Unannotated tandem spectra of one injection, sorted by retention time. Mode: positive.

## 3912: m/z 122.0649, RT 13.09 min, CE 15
(107.0505,28)
(107.0550,67)
(115.0190,34)
(120.0514,100)
(122.0638,31)

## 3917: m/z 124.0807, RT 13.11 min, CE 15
(64.6959,32)
(82.0559,55)
(108.0752,100)
(124.0812,66)

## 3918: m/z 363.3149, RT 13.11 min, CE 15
(133.0791,73)
(176.0501,81)
(177.8859,100)
(249.0394,56)
(263.1384,73)
(284.0334,77)
(308.2128,47)
(311.1980,77)
(335.1696,82)
(338.2185,55)

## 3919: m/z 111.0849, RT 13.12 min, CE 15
(72.9292,94)
(100.9512,88)
(111.0830,100)

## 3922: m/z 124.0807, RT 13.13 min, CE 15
(82.0579,75)
(97.0513,100)
(98.0453,86)
(100.9496,81)
(111.0850,86)

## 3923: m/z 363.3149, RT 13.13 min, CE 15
(127.9538,79)
(138.9983,58)
(211.9162,94)
(216.0868,87)
(281.0789,100)
(307.8716,60)
(310.7270,81)
(311.2087,60)
(340.2032,94)
(351.2382,70)

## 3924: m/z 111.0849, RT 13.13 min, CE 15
(56.9964,37)
(70.0581,100)
(72.9311,31)
(94.0380,26)
(97.0670,23)
(98.9445,71)

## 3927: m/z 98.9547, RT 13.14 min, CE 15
(79.1811,96)
(95.8310,100)

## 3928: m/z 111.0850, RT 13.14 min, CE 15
(70.0566,100)
(74.9293,71)
(78.8852,54)
(95.9455,43)
(97.9448,60)
(98.9536,89)

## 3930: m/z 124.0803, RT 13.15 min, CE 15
(83.0167,58)
(124.0795,100)

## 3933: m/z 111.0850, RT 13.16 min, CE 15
(95.9447,65)
(97.0562,78)
(111.0853,100)

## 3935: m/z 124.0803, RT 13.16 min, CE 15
(53.7401,48)
(98.0663,100)
(124.0812,57)

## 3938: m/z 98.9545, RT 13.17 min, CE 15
(51.5043,47)
(85.2019,100)

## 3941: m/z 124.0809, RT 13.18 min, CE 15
(124.0837,100)

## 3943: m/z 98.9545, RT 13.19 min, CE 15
(83.7134,100)

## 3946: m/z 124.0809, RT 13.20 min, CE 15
(60.0050,69)
(98.0534,100)

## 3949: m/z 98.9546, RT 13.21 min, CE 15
(51.2574,22)
(67.6049,21)
(68.8453,100)

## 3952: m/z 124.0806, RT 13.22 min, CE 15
(51.2693,27)
(63.3641,85)
(84.0595,49)
(107.0524,100)
(113.3203,67)
(124.0825,80)

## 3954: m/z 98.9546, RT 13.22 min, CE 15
(89.2523,100)

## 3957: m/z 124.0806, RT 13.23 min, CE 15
(80.0411,36)
(81.0357,44)
(85.0414,100)
(93.0383,89)
(108.0772,83)
(124.0812,48)

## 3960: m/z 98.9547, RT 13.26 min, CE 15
(61.3704,100)

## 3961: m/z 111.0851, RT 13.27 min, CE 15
(65.0312,100)
(75.9282,100)
(100.9493,89)

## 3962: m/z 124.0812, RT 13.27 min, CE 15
(111.0735,100)
(111.0882,39)
(124.0848,15)

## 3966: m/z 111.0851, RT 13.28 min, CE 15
(70.0583,100)
(72.9302,60)
(84.9379,69)
(100.9504,66)

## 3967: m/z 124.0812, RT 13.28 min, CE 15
(68.0423,55)
(106.0342,100)

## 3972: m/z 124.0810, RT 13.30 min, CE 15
(63.7812,100)

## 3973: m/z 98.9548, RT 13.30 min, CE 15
(64.9423,100)

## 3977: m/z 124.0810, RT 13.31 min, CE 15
(69.0024,20)
(95.0547,59)
(97.9620,22)
(111.0700,39)
(111.0847,39)
(124.0801,100)

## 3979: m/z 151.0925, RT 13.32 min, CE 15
(83.0530,42)
(96.0479,48)
(110.0796,48)
(110.1436,41)
(111.0700,100)
(114.1525,52)
(123.0840,100)
(135.0862,56)
(137.0884,71)
(138.0986,88)

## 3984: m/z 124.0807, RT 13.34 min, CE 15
(83.0530,30)
(124.0796,100)

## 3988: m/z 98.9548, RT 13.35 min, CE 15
(70.0091,100)

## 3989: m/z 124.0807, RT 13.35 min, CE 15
(81.0363,18)
(83.0517,27)
(94.0580,23)
(110.0714,41)
(124.0797,100)

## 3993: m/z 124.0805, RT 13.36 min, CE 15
(84.0709,81)
(95.0610,78)
(118.9432,100)
(119.0921,70)
(124.0812,70)

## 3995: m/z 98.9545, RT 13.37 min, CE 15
(99.0484,100)

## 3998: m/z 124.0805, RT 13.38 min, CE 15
(82.0590,100)
(102.0395,78)
(107.0528,94)
(110.0285,82)

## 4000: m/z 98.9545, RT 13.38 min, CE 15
(92.5308,100)

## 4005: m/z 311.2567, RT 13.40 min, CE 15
(184.9728,32)
(188.9100,20)
(189.0736,18)
(192.1298,18)
(201.9769,16)
(234.9191,17)
(239.1101,32)
(248.9831,28)
(303.8808,18)
(311.2563,100)

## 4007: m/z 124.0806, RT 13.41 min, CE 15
(84.0380,68)
(100.9495,32)
(105.0394,33)
(111.0838,25)
(124.0802,100)

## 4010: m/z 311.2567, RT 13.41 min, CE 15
(122.0986,13)
(163.0702,24)
(164.0913,13)
(171.0739,16)
(173.9868,16)
(187.1115,11)
(202.9639,19)
(256.1682,11)
(262.0543,13)
(311.2607,100)

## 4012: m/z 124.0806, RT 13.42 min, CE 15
(108.0612,100)

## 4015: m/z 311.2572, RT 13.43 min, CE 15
(134.0725,55)
(142.1769,41)
(159.0798,37)
(201.0986,60)
(207.8374,52)
(213.1620,53)
(252.1562,47)
(256.1659,55)
(311.2527,81)
(311.2597,100)

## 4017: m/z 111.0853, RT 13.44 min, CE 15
(70.0583,65)
(73.0854,100)
(111.0866,44)

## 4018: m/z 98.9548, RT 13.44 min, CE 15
(97.0242,100)

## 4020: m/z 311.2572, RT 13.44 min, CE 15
(109.0695,15)
(117.0618,15)
(122.9681,16)
(164.8698,15)
(165.1068,28)
(184.0298,12)
(191.0819,12)
(195.8874,11)
(229.1251,16)
(311.2558,100)

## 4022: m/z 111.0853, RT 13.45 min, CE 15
(70.0407,21)
(72.0618,46)
(75.9282,25)
(111.0864,100)

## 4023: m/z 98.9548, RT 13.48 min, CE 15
(89.9365,100)
(93.6619,69)

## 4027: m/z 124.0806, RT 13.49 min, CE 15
(81.0450,31)
(98.0668,94)
(106.0571,25)
(109.0343,18)
(117.9884,40)
(124.0826,100)

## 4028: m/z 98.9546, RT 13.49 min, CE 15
(92.1661,100)

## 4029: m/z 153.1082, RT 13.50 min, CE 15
(94.0420,100)
(95.0537,51)
(111.0712,86)
(113.9584,66)
(123.0608,48)
(126.0978,89)
(135.0271,100)
(135.0632,91)
(136.0838,63)
(153.1060,49)

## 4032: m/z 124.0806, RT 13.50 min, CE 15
(80.0421,36)
(83.0537,44)
(91.0470,100)
(98.0648,36)
(98.0724,49)
(124.0794,89)
(124.0837,15)

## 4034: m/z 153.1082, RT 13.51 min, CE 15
(72.9302,30)
(112.0800,49)
(121.0303,82)
(126.0986,45)
(135.9640,27)
(136.0824,100)

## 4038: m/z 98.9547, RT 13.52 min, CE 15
(82.8058,100)

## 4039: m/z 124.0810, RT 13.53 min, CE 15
(97.0706,41)
(110.0717,35)
(124.0771,46)
(124.0802,100)

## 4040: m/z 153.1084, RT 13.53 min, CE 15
(68.0230,23)
(87.0026,22)
(98.0680,44)
(108.0752,31)
(113.9588,100)
(114.0941,37)
(122.0662,30)
(127.0463,24)
(135.0869,58)
(153.1107,60)

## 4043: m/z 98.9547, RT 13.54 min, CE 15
(72.1994,100)

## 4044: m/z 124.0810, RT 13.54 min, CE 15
(53.1257,44)
(83.0500,26)
(124.0818,100)

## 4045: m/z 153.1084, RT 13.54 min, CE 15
(97.0728,25)
(98.0883,17)
(112.0812,50)
(124.0685,21)
(136.0777,28)
(136.9931,16)
(153.1082,100)

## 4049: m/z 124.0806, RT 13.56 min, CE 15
(57.4689,41)
(101.6544,36)
(102.2745,21)
(112.4970,19)
(124.0821,100)

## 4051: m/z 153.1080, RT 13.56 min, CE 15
(85.9562,72)
(109.0697,100)
(111.9586,85)
(114.0956,76)
(130.8382,42)
(153.1049,67)

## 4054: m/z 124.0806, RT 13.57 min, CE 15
(109.0676,51)
(124.0769,100)

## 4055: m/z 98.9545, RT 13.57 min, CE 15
(56.4889,47)
(62.1261,34)
(70.2871,100)

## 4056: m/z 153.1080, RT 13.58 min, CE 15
(72.9302,66)
(98.0659,98)
(109.0727,66)
(111.0863,36)
(113.0851,73)
(136.0787,66)
(136.1220,100)
(142.0757,48)
(150.0374,66)
(153.1078,89)

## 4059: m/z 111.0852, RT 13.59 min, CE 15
(74.9316,85)
(95.0526,44)
(100.9524,82)
(111.0852,100)

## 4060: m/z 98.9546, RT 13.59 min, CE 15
(50.2692,100)

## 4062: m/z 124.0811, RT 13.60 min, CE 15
(60.5709,30)
(124.0826,100)

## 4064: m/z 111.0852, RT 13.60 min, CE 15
(54.3799,42)
(60.0993,27)
(66.4938,18)
(77.8486,32)
(98.9532,31)
(99.9449,100)

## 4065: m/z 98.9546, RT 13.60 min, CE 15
(62.2037,71)
(93.0496,100)

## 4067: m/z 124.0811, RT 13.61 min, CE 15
(94.0580,28)
(109.4489,28)
(124.0812,100)

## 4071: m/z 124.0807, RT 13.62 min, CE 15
(65.0291,65)
(117.0903,43)
(124.0805,100)

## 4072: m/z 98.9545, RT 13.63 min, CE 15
(55.1612,85)
(69.5788,66)
(91.9143,100)

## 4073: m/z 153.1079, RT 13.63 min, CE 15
(55.0477,39)
(72.0750,76)
(84.0491,39)
(110.0694,34)
(111.0723,30)
(111.0827,30)
(113.1041,65)
(115.0887,35)
(136.0807,34)
(153.1104,100)

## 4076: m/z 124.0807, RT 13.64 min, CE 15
(65.7474,23)
(81.0383,100)
(111.0614,82)
(124.0823,40)

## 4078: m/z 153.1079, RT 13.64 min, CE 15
(59.8968,75)
(79.0220,22)
(98.0646,100)
(109.0704,72)
(126.0940,22)
(135.0582,51)
(153.1078,60)

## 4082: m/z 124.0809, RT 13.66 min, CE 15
(50.3742,84)
(100.3517,100)

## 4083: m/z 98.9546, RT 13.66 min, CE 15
(53.3853,100)
(55.5564,31)
(70.7222,26)

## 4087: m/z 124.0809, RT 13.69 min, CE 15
(123.0818,100)
(124.0797,58)

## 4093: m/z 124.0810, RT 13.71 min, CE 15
(66.0267,23)
(80.0419,18)
(107.0551,27)
(124.0797,100)

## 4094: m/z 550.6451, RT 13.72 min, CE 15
(171.1318,2)
(174.0871,2)
(296.3302,2)
(298.3447,8)
(298.3502,6)
(299.3529,3)
(329.3474,2)
(491.3648,1)
(512.2858,2)
(550.6440,100)

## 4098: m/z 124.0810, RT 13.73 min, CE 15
(58.2767,18)
(96.0561,100)
(96.0611,46)

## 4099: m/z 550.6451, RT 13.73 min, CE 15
(241.1037,1)
(271.8354,1)
(298.3494,8)
(299.3505,2)
(309.9452,1)
(332.7922,1)
(337.1353,1)
(447.5473,1)
(497.1374,2)
(550.6454,100)

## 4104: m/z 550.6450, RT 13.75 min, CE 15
(62.0039,1)
(199.0460,2)
(293.2349,2)
(295.9510,1)
(298.3493,6)
(299.3486,3)
(334.2889,1)
(438.1619,1)
(538.5522,1)
(550.6463,100)

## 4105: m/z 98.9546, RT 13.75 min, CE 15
(68.9750,52)
(84.4204,100)

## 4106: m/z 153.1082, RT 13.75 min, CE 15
(72.0745,27)
(85.0709,32)
(89.0062,56)
(113.9568,18)
(115.9577,32)
(135.0760,29)
(153.1103,100)

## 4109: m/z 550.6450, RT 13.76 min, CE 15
(107.0810,1)
(163.1615,1)
(187.0997,1)
(199.0674,1)
(201.1626,1)
(298.3480,7)
(299.3495,1)
(311.7272,2)
(526.9754,1)
(550.6456,100)

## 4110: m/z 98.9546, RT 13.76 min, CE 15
(89.1599,100)

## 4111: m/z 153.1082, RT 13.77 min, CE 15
(70.0576,52)
(97.9642,39)
(98.0638,35)
(109.0681,33)
(109.0727,38)
(110.0680,71)
(112.0791,51)
(113.9578,71)
(123.0939,100)
(153.1054,34)

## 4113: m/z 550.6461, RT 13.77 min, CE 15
(92.9336,1)
(171.2160,2)
(206.0605,2)
(296.3328,1)
(298.3484,9)
(312.2937,2)
(346.7692,1)
(428.1467,2)
(501.0349,2)
(550.6447,100)

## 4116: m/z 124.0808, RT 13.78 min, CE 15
(96.0745,34)
(111.0871,100)
(124.0821,85)

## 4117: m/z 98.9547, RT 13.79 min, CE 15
(94.8660,100)
(95.1746,45)

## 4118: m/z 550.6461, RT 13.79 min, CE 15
(112.1128,1)
(117.0828,1)
(227.1996,1)
(298.3476,8)
(299.3486,1)
(309.1735,1)
(321.9255,1)
(491.3508,1)
(533.8621,1)
(550.6460,100)

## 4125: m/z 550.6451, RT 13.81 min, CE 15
(110.0698,2)
(285.7417,1)
(298.3494,7)
(299.3509,2)
(358.1646,2)
(422.8148,2)
(427.3383,1)
(449.0362,1)
(478.9133,1)
(550.6458,100)

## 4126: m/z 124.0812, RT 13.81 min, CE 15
(108.0730,56)
(117.2324,54)
(124.0822,100)

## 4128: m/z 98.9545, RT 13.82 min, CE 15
(85.4143,100)

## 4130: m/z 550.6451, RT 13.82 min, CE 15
(182.0781,1)
(255.1294,1)
(298.3441,5)
(298.3503,4)
(299.3519,3)
(327.2353,1)
(391.1615,2)
(464.1664,1)
(539.2696,1)
(550.6454,100)

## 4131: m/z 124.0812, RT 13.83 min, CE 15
(94.0575,58)
(124.0824,100)

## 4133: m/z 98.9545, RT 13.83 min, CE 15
(50.8603,100)

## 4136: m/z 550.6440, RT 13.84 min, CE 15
(195.0482,1)
(200.2257,3)
(210.9873,1)
(275.7003,2)
(298.3484,8)
(364.8227,1)
(381.7633,1)
(415.8951,1)
(519.8339,1)
(550.6453,100)

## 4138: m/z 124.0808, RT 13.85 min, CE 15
(80.0444,52)
(85.0215,65)
(93.0496,48)
(124.0812,100)

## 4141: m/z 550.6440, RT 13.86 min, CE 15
(85.0950,1)
(95.0801,1)
(227.1984,1)
(297.8397,1)
(298.3469,7)
(299.2637,1)
(299.3503,1)
(317.2659,1)
(329.7825,1)
(550.6457,100)

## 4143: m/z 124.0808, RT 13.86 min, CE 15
(53.1335,51)
(98.1297,46)
(124.0822,100)

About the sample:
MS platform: Waters SYNAPT G2-S
